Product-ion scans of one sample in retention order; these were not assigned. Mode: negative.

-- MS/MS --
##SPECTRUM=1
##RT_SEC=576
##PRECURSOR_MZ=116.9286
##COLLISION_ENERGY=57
n          mz         I
--------------------------------
1          116.9286   100
2          100.9261   3
3          99.9259    71
4          99.0088    2
5          73.0295    14

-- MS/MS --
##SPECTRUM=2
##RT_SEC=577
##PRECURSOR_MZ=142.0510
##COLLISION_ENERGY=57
n          mz         I
--------------------------------
1          142.0510   100
2          113.9266   54
3          94.1467    45
4          74.0723    44
5          62.5152    41

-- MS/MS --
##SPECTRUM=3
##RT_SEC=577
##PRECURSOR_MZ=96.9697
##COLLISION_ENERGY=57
n          mz         I
--------------------------------
1          96.9696    12
2          78.9591    100

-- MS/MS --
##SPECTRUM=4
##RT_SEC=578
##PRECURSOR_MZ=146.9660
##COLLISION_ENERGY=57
n          mz         I
--------------------------------
1          123.9463   4
2          102.9487   3
3          90.9334    3
4          61.9883    100

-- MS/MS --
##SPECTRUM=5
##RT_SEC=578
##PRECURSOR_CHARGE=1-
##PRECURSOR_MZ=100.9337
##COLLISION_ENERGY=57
n          mz         I
--------------------------------
1          100.9328   100
2          78.9763    62
3          73.9732    61

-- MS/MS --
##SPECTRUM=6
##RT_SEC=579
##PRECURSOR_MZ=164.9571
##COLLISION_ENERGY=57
n          mz         I
--------------------------------
1          147.0449   6
2          96.9696    100
3          87.0807    3
4          84.0627    3
5          78.9591    79

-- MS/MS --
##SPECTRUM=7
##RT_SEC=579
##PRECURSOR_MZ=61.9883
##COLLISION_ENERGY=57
n          mz         I
--------------------------------
1          61.9883    100

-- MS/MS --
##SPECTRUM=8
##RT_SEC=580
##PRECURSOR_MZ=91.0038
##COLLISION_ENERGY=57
n          mz         I
--------------------------------
1          73.8465    89
2          70.8428    100
3          53.8890    75
4          53.2017    93

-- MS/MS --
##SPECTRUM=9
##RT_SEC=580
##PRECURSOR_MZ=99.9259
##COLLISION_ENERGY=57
n          mz         I
--------------------------------
1          99.9258    100
2          77.5530    1
3          76.8711    1
4          54.3632    1

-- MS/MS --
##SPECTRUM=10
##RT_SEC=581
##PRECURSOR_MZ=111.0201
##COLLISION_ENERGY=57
n          mz         I
--------------------------------
1          111.0199   100
2          88.6855    25
3          71.2563    20
4          55.1845    22
5          54.4447    20

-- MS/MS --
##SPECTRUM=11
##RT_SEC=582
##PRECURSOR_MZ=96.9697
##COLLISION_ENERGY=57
n          mz         I
--------------------------------
1          96.9696    12
2          78.9591    100

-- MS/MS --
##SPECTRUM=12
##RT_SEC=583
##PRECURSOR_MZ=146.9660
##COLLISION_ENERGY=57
n          mz         I
--------------------------------
1          123.9459   3
2          102.9488   4
3          90.9335    5
4          89.9258    3
5          61.9883    100

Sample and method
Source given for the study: Eggerthella lenta
Instrument: Thermo Q Exactive HF hybrid Orbitrap
Sample: arg group: R; time point: TP4; material: Bacterial culture supernatant; sample: R_c_TP4i_1; chromatography: HILIC; ACQUITY UPLC BEH Amide (150 x 2.1mm,1.7um); strain: c
Study: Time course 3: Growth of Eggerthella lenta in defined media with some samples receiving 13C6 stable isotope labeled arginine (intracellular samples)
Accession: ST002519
